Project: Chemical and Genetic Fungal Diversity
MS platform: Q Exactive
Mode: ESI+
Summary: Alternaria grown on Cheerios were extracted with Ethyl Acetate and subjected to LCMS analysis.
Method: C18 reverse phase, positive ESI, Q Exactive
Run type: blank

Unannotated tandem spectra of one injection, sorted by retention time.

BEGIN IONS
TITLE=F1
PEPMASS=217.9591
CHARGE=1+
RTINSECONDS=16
176.9716 100
194.9821 62
149.0118 36
128.9506 29
177.0054 24
146.9611 24
201.0542 15
80.9477 14
195.0171 12
199.9964 12
167.0223 11
172.9520 9
189.0911 9
177.0540 9
90.9766 8
153.9371 8
88.9684 8
82.9449 8
161.0956 7
152.9388 7
191.0704 6
177.0905 6
173.0960 6
131.0014 6
194.9438 6
175.0750 6
173.0806 3
121.1007 3
END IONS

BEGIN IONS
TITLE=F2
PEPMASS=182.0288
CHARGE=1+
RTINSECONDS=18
159.0127 100
113.9634 22
131.9739 12
130.9815 10
159.9688 9
144.9971 8
116.9657 8
141.9583 6
156.9971 5
160.0130 5
158.0165 4
72.9369 4
90.9475 2
168.0128 2
END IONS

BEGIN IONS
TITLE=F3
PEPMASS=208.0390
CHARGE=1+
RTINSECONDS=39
84.9595 100
143.9965 73
185.9873 61
167.9766 42
102.9700 27
157.9924 24
124.0730 18
125.9859 18
120.9806 15
162.0071 12
107.0101 10
184.9913 9
184.9691 9
144.9609 8
139.9820 6
167.1062 5
166.9817 5
156.9960 5
166.9871 4
167.0119 4
149.0596 4
120.0806 4
116.9660 4
191.0696 4
183.9917 4
190.0028 4
167.0694 3
165.9807 3
END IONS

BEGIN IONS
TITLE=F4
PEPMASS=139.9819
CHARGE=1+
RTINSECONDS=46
116.9658 100
139.9818 72
80.9449 9
74.0963 8
117.9657 5
98.9552 5
97.0646 5
95.0853 4
58.0653 4
115.9698 3
93.0696 3
95.0490 2
83.0489 2
END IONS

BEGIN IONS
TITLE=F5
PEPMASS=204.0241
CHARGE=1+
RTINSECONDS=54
139.9818 100
162.9978 10
116.9659 8
176.9713 8
146.9610 7
162.0065 6
128.9504 6
84.9594 5
140.9815 5
80.9450 4
194.9819 4
163.0747 3
138.9857 3
161.0957 3
145.1007 3
105.0697 3
187.0958 3
125.0958 2
163.0381 2
123.0800 2
98.9553 2
97.1009 2
177.0906 2
145.0646 2
181.9500 2
END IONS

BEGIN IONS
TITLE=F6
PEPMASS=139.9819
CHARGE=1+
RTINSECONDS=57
116.9658 100
139.9818 72
80.9448 8
74.0962 8
117.9657 6
98.9552 5
97.0646 4
95.0853 4
115.9697 3
83.0489 3
93.0696 2
95.0490 2
97.0282 2
END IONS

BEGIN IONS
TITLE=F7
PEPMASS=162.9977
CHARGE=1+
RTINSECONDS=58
139.9818 100
116.9659 29
140.0295 25
80.9449 8
84.9595 7
145.0644 6
140.9817 6
117.0695 5
105.0332 4
138.9855 3
98.9552 3
135.0804 3
107.0852 3
105.0695 3
122.0598 2
END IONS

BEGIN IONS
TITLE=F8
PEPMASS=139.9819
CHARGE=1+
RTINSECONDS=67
116.9658 100
139.9818 69
80.9449 8
74.0963 7
117.9657 5
98.9552 4
115.9697 4
97.0646 4
95.0853 3
93.0697 2
97.0283 2
END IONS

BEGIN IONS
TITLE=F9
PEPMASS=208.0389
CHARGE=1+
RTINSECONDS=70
84.9595 100
143.9964 71
185.9872 47
167.9765 37
102.9700 26
157.9923 21
125.9859 17
120.9806 17
124.0730 16
184.9691 11
162.0070 10
184.9909 9
107.0101 8
144.9608 7
167.1061 6
139.9817 6
167.0122 5
166.9783 4
156.9961 4
149.0595 3
92.0258 3
167.0694 3
116.9662 3
183.9918 3
120.0807 3
93.0696 3
191.0701 3
138.9923 3
END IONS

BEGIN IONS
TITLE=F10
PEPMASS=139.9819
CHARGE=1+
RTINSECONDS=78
116.9659 100
139.9818 68
80.9449 8
74.0963 7
117.9657 5
115.9697 4
98.9553 4
97.0647 3
95.0853 3
END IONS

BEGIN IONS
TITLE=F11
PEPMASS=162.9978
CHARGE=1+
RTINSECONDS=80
139.9818 100
116.9659 32
140.0294 24
80.9449 10
84.9595 7
145.0644 6
140.9817 5
117.0695 4
105.0333 4
98.9552 4
138.9855 4
105.0697 3
135.0800 3
107.0852 2
79.0540 2
102.9700 2
END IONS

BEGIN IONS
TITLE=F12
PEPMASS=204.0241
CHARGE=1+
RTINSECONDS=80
139.9818 100
162.9977 12
116.9658 7
140.9819 6
84.9595 5
162.0070 5
146.9609 4
176.9717 4
128.9507 4
138.9851 3
80.9449 3
163.9400 3
163.0748 3
187.0961 3
123.0802 3
98.9555 3
125.0958 3
105.0696 2
175.0748 2
69.0335 2
163.0383 2
161.0960 2
194.9823 2
177.0907 2
END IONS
